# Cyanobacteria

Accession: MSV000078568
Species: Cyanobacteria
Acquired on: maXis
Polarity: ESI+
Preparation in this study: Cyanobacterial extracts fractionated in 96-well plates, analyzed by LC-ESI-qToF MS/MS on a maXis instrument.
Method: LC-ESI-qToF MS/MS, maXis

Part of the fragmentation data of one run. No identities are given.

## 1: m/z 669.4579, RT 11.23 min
S (> 30 %): 669.465 | M (10–30 %): 226.951 | W (≤ 10 %): 158.963, 193.087, 281.208, 294.939, 362.923, 430.912, 454.284, 464.911, 498.905, 499.922, 634.880, 640.421, 659.968, 666.642, 666.777, 666.987, 667.134, 667.391, 667.494, 667.628

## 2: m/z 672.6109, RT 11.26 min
S (> 30 %): 669.464, 669.968, 670.466, 670.609 | M (10–30 %): 226.950, 670.965 | W (≤ 10 %): 115.073, 276.940, 301.695, 365.094, 376.262, 430.259, 430.915, 452.360, 590.382, 658.655, 667.484, 669.274, 669.339, 669.605, 670.841, 672.614

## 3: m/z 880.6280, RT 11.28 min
S (> 30 %): 878.631, 880.635 | M (10–30 %): 226.950, 636.642, 637.631, 877.637 | W (≤ 10 %): 90.998, 158.960, 200.954, 215.975, 265.963, 348.261, 352.298, 362.928, 374.854, 494.570, 573.155, 744.860, 791.560, 820.885, 861.132, 877.743

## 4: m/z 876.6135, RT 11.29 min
S (> 30 %): 90.976, 138.089, 158.967, 217.105, 226.949, 267.839, 283.271, 308.257, 317.203, 430.920, 442.104, 533.074, 634.628, 637.659, 665.681, 698.416, 702.870, 738.597, 778.679, 872.605, 874.605, 874.792

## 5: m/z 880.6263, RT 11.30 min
S (> 30 %): 878.636, 880.634 | M (10–30 %): 226.952, 876.619, 877.622 | W (≤ 10 %): 123.950, 216.971, 235.129, 336.919, 345.244, 388.218, 494.558, 498.916, 498.948, 537.572, 561.357, 605.922, 608.883, 635.616, 636.650, 665.672, 702.841

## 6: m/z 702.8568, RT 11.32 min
S (> 30 %): 226.952, 362.926, 430.913, 498.905 | M (10–30 %): 158.964, 494.566, 499.909, 566.885, 669.466, 669.968, 699.494, 700.681, 702.852 | W (≤ 10 %): 161.134, 227.953, 352.847, 372.293, 425.139, 450.660, 498.610, 667.880, 699.742

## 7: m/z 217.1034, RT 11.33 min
S (> 30 %): 217.105 | M (10–30 %): 93.060, 215.121 | W (≤ 10 %): 78.941, 211.871

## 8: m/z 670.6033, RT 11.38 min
S (> 30 %): 670.612 | M (10–30 %): 226.951, 668.592 | W (≤ 10 %): 210.137, 303.309, 311.304, 331.217, 341.354, 353.212, 362.923, 363.928, 455.290, 471.276, 498.911, 532.243, 566.883, 591.007, 611.466, 640.453, 661.565, 667.475, 668.329

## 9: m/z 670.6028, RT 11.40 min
S (> 30 %): 670.611 | M (10–30 %): 158.964, 226.952, 311.293, 640.451 | W (≤ 10 %): 312.310, 319.152, 340.345, 353.200, 360.297, 362.920, 363.928, 393.124, 430.933, 494.580, 549.708, 631.960, 640.519, 642.576, 667.396, 667.520, 668.585

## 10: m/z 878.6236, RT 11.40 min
S (> 30 %): 878.636 | M (10–30 %): 214.970, 226.956, 265.967, 362.919, 636.643, 665.684, 875.608, 876.623 | W (≤ 10 %): 158.966, 200.955, 215.987, 228.954, 245.008, 248.058, 584.427, 637.687, 664.679, 676.858, 738.934, 863.700, 875.690

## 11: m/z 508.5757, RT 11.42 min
S (> 30 %): 508.581 | W (≤ 10 %): 231.067, 243.944, 255.176, 257.272, 280.178, 346.995, 371.155, 372.166, 385.193, 398.047, 419.923, 439.145, 441.295, 442.309, 475.809, 493.225, 496.262, 499.348, 505.517, 506.564, 506.614

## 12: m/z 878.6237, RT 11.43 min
S (> 30 %): 878.634 | M (10–30 %): 226.955, 876.617 | W (≤ 10 %): 107.964, 214.964, 216.929, 227.955, 229.071, 244.997, 270.987, 279.195, 298.974, 339.155, 353.921, 494.563, 585.248, 634.628, 636.632, 637.644, 668.564, 764.698, 823.619

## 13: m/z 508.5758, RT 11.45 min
S (> 30 %): 508.579 | W (≤ 10 %): 107.966, 124.092, 139.082, 189.169, 202.074, 209.035, 226.947, 255.226, 256.263, 256.308, 258.303, 270.290, 270.314, 278.053, 286.296, 371.158, 448.693, 469.310, 469.358, 477.481, 506.563

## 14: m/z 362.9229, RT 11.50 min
S (> 30 %): 227.006 | M (10–30 %): 159.003, 361.331 | W (≤ 10 %): 70.056, 90.996, 115.099, 160.005, 236.261, 293.241, 324.062, 343.215, 347.298, 360.357, 361.184, 361.357

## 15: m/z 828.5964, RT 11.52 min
S (> 30 %): 827.003 | M (10–30 %): 584.892 | W (≤ 10 %): 215.072, 217.071, 227.059, 585.892, 612.934, 824.979

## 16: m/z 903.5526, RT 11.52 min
S (> 30 %): 227.060, 363.098, 460.446, 492.488, 519.490, 520.496, 521.499, 548.540, 593.522, 593.554, 606.573, 625.563, 703.690 | M (10–30 %): 461.450, 493.493, 567.154, 575.541, 607.578, 626.578, 635.178, 685.664, 771.221

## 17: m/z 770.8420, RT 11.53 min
S (> 30 %): 227.062, 499.138 | M (10–30 %): 159.041, 363.100, 431.124, 567.157, 610.920, 635.180, 704.948 | W (≤ 10 %): 108.130, 122.155, 183.202, 215.190, 235.251, 252.988, 319.355, 329.367, 414.197, 500.140, 603.604, 639.955, 770.848

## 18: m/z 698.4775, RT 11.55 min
S (> 30 %): 227.060, 431.123 | M (10–30 %): 159.040, 166.180, 329.375, 363.101, 428.061, 431.201, 494.799, 567.164, 613.292, 615.166, 620.723, 635.104, 635.180, 665.241, 669.792, 679.974, 695.000, 695.817, 695.979, 696.343

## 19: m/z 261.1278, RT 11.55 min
S (> 30 %): 189.068, 215.176, 230.138, 251.809, 259.238, 259.277

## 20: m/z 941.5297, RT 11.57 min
S (> 30 %): 159.041, 227.060, 305.208, 499.442, 508.827, 527.494, 528.807, 537.480, 543.460, 585.527, 595.518, 596.696, 613.530, 614.635, 627.555, 643.567, 644.563, 703.202, 810.932, 865.926, 923.982, 938.008

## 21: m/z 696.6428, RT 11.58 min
S (> 30 %): 227.061 | M (10–30 %): 165.166, 219.207, 231.057, 233.286, 358.424, 421.081, 425.102, 448.851, 473.476, 481.488, 493.897, 498.677, 561.131, 567.147, 625.535, 628.835, 630.418, 632.629, 652.942, 665.263, 691.354

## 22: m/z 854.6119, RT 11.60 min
S (> 30 %): 853.030 | M (10–30 %): 610.920 | W (≤ 10 %): 135.149, 215.076, 217.074, 227.061, 243.119, 611.926, 638.966, 718.982, 852.001

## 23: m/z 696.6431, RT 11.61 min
S (> 30 %): 159.038, 221.029, 227.060, 256.286, 279.328, 289.069, 313.361, 363.101, 425.104, 425.422, 431.008, 463.112, 506.075, 525.545, 633.240, 664.744, 678.961, 679.977, 687.821, 693.282, 693.714, 693.953

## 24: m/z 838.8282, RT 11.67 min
S (> 30 %): 227.061, 567.166, 703.204 | M (10–30 %): 145.185, 146.189, 159.042, 224.240, 263.253, 295.079, 363.102, 431.124, 499.138, 568.158, 569.161, 635.189, 636.181, 704.152, 704.206, 771.209, 771.233, 836.046, 837.002

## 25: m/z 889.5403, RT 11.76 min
S (> 30 %): 551.494, 610.540, 611.546, 612.551 | M (10–30 %): 227.062, 431.128, 552.499, 593.558, 613.550, 671.253, 887.083, 887.995 | W (≤ 10 %): 227.111, 239.866, 369.337, 413.272, 448.123, 494.810, 551.650, 567.159, 885.987, 886.207

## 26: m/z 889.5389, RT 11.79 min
S (> 30 %): 551.495, 552.495, 611.544, 612.545 | M (10–30 %): 227.062, 261.243, 363.115, 592.570, 610.538, 613.557, 821.993, 887.146, 888.008 | W (≤ 10 %): 217.224, 494.840, 495.812, 533.522, 553.496, 567.176, 575.542, 597.557, 667.154

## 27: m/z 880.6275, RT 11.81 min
S (> 30 %): 879.060 | M (10–30 %): 637.953 | W (≤ 10 %): 159.042, 184.983, 201.047, 217.076, 227.061, 257.224, 311.065, 358.394, 415.479, 494.800, 499.143, 622.670, 636.952, 664.998, 666.001, 745.244, 876.973, 877.044, 878.047, 878.206

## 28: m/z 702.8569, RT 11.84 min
S (> 30 %): 227.059, 363.100, 431.121, 499.139, 567.155 | M (10–30 %): 159.041, 295.080, 432.126, 635.180, 699.325, 699.827, 700.332, 701.001, 701.328 | W (≤ 10 %): 226.930, 304.958, 633.846, 670.279, 670.808, 681.096, 699.569, 700.823

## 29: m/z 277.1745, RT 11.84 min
S (> 30 %): 126.024, 135.919, 178.861, 212.135, 222.122, 233.186, 250.301, 275.242, 275.292

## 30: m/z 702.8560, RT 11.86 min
S (> 30 %): 227.062, 363.103, 431.122, 499.141 | M (10–30 %): 159.038, 567.155, 699.322, 699.826, 700.321 | W (≤ 10 %): 265.289, 266.240, 293.100, 295.078, 432.129, 494.801, 495.805, 620.714, 670.289, 699.989, 700.820, 700.918, 701.007

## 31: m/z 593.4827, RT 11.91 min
S (> 30 %): 138.158, 143.096, 315.341, 316.343, 418.414, 436.709, 457.066, 482.771, 589.821, 590.674, 591.592, 591.776 | M (10–30 %): 187.234, 287.261, 355.082, 494.801, 517.572, 526.532, 547.538, 554.735, 590.834, 590.908

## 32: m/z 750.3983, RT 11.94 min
S (> 30 %): 709.551, 710.559, 711.556, 712.554 | M (10–30 %): 747.024, 748.027 | W (≤ 10 %): 159.006, 227.008, 235.192, 315.308, 407.285, 431.454, 495.693, 653.482, 693.513, 695.518, 709.816, 710.155, 713.558, 716.641, 747.474, 747.789

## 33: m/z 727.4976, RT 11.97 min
S (> 30 %): 685.430, 727.501 | M (10–30 %): 160.970, 173.079, 214.154, 226.950, 430.915, 584.606, 657.129, 685.085, 686.436, 698.990, 725.033 | W (≤ 10 %): 289.932, 371.169, 420.879, 441.226, 522.600, 583.632, 660.797, 661.585, 724.690

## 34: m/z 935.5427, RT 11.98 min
S (> 30 %): 503.243, 693.290, 935.553 | M (10–30 %): 226.951, 504.246, 607.253, 694.298 | W (≤ 10 %): 476.260, 498.900, 505.252, 520.245, 521.253, 566.884, 579.257, 606.279, 608.262, 609.259, 634.876, 695.296, 702.856, 832.534, 917.626

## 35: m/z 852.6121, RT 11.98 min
S (> 30 %): 852.622 | M (10–30 %): 610.628 | W (≤ 10 %): 136.052, 163.092, 164.103, 199.961, 201.163, 207.101, 214.969, 215.969, 216.967, 226.950, 243.000, 447.907, 494.560, 583.901, 591.606, 611.623, 638.657, 783.574, 850.613, 850.884

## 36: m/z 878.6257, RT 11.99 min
S (> 30 %): 878.638 | M (10–30 %): 637.651 | W (≤ 10 %): 125.134, 198.969, 224.992, 226.948, 244.997, 263.124, 362.945, 371.164, 442.230, 483.471, 521.404, 548.373, 598.485, 634.871, 636.642, 664.669, 758.043, 836.272, 844.094, 876.616

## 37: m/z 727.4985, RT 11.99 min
S (> 30 %): 727.506 | M (10–30 %): 685.432, 686.437 | W (≤ 10 %): 259.168, 353.802, 388.940, 398.830, 430.920, 440.411, 509.162, 534.265, 563.364, 584.618, 585.571, 589.285, 592.814, 594.907, 686.216, 698.992, 724.543, 725.038, 725.414

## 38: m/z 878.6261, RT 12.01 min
S (> 30 %): 878.637 | M (10–30 %): 216.974, 226.953, 636.642, 876.634 | W (≤ 10 %): 158.965, 159.134, 175.953, 189.950, 200.949, 214.973, 279.190, 386.859, 436.207, 592.086, 625.288, 637.651, 664.682, 671.630, 780.658, 809.515, 875.768

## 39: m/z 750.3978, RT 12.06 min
S (> 30 %): 709.550, 710.554, 711.550 | M (10–30 %): 712.553 | W (≤ 10 %): 713.558

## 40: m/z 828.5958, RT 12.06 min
S (> 30 %): 826.803 | M (10–30 %): 584.751 | W (≤ 10 %): 135.076, 215.021, 217.022, 227.004, 245.059, 583.733, 585.757, 612.788, 613.795, 825.892, 826.977

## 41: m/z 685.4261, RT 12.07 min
S (> 30 %): 249.208, 277.245, 431.016, 683.595 | M (10–30 %): 133.019, 159.002, 208.199, 227.001, 247.184, 248.233, 250.212, 289.251, 304.353, 359.374, 489.559, 494.688, 614.678, 619.736, 652.086, 681.668, 682.804, 683.784

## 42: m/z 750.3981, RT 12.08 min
S (> 30 %): 709.723, 710.726, 711.723 | M (10–30 %): 712.726 | W (≤ 10 %): 713.727, 748.211

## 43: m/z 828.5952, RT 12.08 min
S (> 30 %): 827.004 | M (10–30 %): 215.075, 584.893 | W (≤ 10 %): 144.156, 171.196, 199.068, 217.028, 217.075, 219.281, 227.068, 243.121, 612.937, 613.926, 613.972, 614.939, 728.881, 825.095, 825.142, 825.966, 826.014

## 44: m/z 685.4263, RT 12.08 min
S (> 30 %): 227.062, 235.285, 249.263, 277.314, 311.876, 489.677, 608.192, 683.757 | M (10–30 %): 119.140, 176.038, 201.058, 278.324, 353.269, 353.389, 361.445, 373.372, 599.154, 607.231, 642.849, 682.330, 682.753, 683.871

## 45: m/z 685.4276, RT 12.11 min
S (> 30 %): 249.264

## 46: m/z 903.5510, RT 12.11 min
S (> 30 %): 227.062, 363.102, 703.196, 825.926, 885.979, 886.979 | M (10–30 %): 431.110, 513.469, 515.484, 539.515, 559.491, 575.538, 591.540, 592.545, 662.985, 827.935, 853.931, 869.979, 870.984, 873.000, 887.977, 901.981

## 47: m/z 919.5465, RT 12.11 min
S (> 30 %): 227.061, 263.252, 465.459, 477.491, 501.459, 504.478, 535.477, 578.573, 641.617, 788.211, 832.954, 833.948 | M (10–30 %): 492.451, 503.488, 641.585, 834.975, 853.953, 876.006, 884.943, 902.983, 903.995, 917.103

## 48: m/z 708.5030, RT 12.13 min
S (> 30 %): 495.506, 551.597, 663.772 | M (10–30 %): 439.417, 496.509, 552.602, 553.595, 607.684, 664.771, 665.784 | W (≤ 10 %): 371.348, 383.327, 384.349, 431.116, 440.419, 497.520, 522.852, 608.681, 666.806, 687.811, 704.734, 706.878

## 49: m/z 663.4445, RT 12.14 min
S (> 30 %): 439.415, 495.504 | M (10–30 %): 383.326, 440.423, 496.508, 497.516, 551.595, 552.597, 607.685, 608.686, 661.769 | W (≤ 10 %): 155.138, 222.229, 265.270, 363.349, 377.418, 383.389, 385.403, 431.132, 457.053, 557.124, 585.175

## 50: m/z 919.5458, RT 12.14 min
S (> 30 %): 227.062, 261.256, 477.492, 492.449, 503.480, 504.486, 531.503, 547.502, 591.550, 832.949, 833.958, 859.950, 901.981, 902.993 | M (10–30 %): 257.226, 263.253, 536.490, 592.542, 678.632, 685.766, 834.948, 884.966

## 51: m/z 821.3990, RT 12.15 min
S (> 30 %): 584.883, 685.764, 686.771 | M (10–30 %): 161.183, 162.206, 489.572, 499.133, 687.775, 754.795 | W (≤ 10 %): 156.109, 158.176, 227.066, 249.229, 343.040, 357.340, 585.161, 629.859, 683.755, 688.779, 688.955, 819.423, 819.846

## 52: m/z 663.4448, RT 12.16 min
S (> 30 %): 439.415, 440.419, 495.505, 496.507, 607.685 | M (10–30 %): 159.047, 227.059, 363.101, 383.321, 431.124, 497.512, 551.598, 552.604, 608.691, 661.764 | W (≤ 10 %): 86.064, 184.980, 214.223, 353.063, 466.348, 553.597, 593.779

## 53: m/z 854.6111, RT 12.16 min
S (> 30 %): 853.029 | M (10–30 %): 610.920 | W (≤ 10 %): 146.141, 215.072, 217.077, 227.064, 243.116, 244.127, 245.116, 289.070, 611.925, 638.975, 639.965, 718.979, 719.983, 782.978, 852.016

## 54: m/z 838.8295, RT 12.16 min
S (> 30 %): 173.162, 227.062 | M (10–30 %): 159.040, 174.169, 177.227, 178.206, 431.121, 499.145, 567.164, 635.187, 703.210, 771.840 | W (≤ 10 %): 173.200, 175.207, 223.787, 271.158, 501.576, 677.700, 685.767, 699.913, 771.220, 837.113

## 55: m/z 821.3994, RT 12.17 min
S (> 30 %): 685.765, 686.772 | M (10–30 %): 227.061, 584.895, 687.779 | W (≤ 10 %): 129.014, 144.144, 161.184, 162.191, 209.221, 329.354, 448.118, 465.570, 488.582, 583.887, 584.160, 678.690, 736.667, 778.595, 783.908, 818.963, 819.157

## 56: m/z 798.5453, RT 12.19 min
S (> 30 %): 136.178 | M (10–30 %): 91.993, 137.176, 140.178, 181.180, 227.060, 321.026, 410.117, 466.543, 499.146, 567.172, 599.793, 673.939, 685.763, 687.776 | W (≤ 10 %): 133.145, 138.182, 663.832, 677.265, 699.966, 700.980, 796.981

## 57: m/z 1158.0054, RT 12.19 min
S (> 30 %): 494.804, 495.809 | M (10–30 %): 227.061, 363.101, 496.810 | W (≤ 10 %): 134.083, 221.260, 261.279, 289.066, 391.464, 414.499, 431.115, 443.105, 448.135, 480.353, 493.522, 497.807, 499.141, 520.547, 669.743, 925.231, 929.195

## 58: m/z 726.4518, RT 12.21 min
S (> 30 %): 685.765, 686.771 | M (10–30 %): 687.771

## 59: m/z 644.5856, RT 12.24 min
S (> 30 %): 329.367 | M (10–30 %): 243.042, 289.315, 301.354, 317.356, 330.372, 357.418, 359.431, 360.428, 371.339, 597.820, 641.633, 641.749, 642.742 | W (≤ 10 %): 187.204, 201.053, 316.350, 358.421, 507.406, 522.874, 631.913, 642.816

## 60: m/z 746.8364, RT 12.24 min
S (> 30 %): 709.719, 710.724 | M (10–30 %): 123.160, 227.057, 243.797, 439.383, 531.499, 646.874, 683.760, 693.679, 711.719, 745.026, 745.184 | W (≤ 10 %): 112.133, 195.186, 363.102, 383.362, 457.091, 482.720, 526.527, 614.842, 745.276

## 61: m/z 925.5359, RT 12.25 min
S (> 30 %): 592.548, 593.550, 922.006 | M (10–30 %): 227.058, 261.258, 263.249, 431.128, 477.476, 478.491, 527.457, 533.508, 542.495, 571.506, 581.487, 598.538, 628.578, 631.555, 678.620, 679.629, 922.129, 923.024, 923.108

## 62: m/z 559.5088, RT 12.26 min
S (> 30 %): 137.075, 219.024, 227.061, 229.064, 289.059, 319.284, 363.101, 421.079, 423.084, 431.107, 433.337, 456.496, 456.547, 457.743, 475.171, 492.889, 519.652, 526.589, 530.058, 557.142, 557.523, 557.830

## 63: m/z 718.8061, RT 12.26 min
S (> 30 %): 167.167, 173.207, 227.057, 244.055, 295.080, 317.363, 335.334, 372.415, 386.478, 397.465, 447.132, 448.112, 480.475, 494.794, 495.810, 530.169, 544.607, 599.860, 619.743, 622.740, 658.205, 717.146
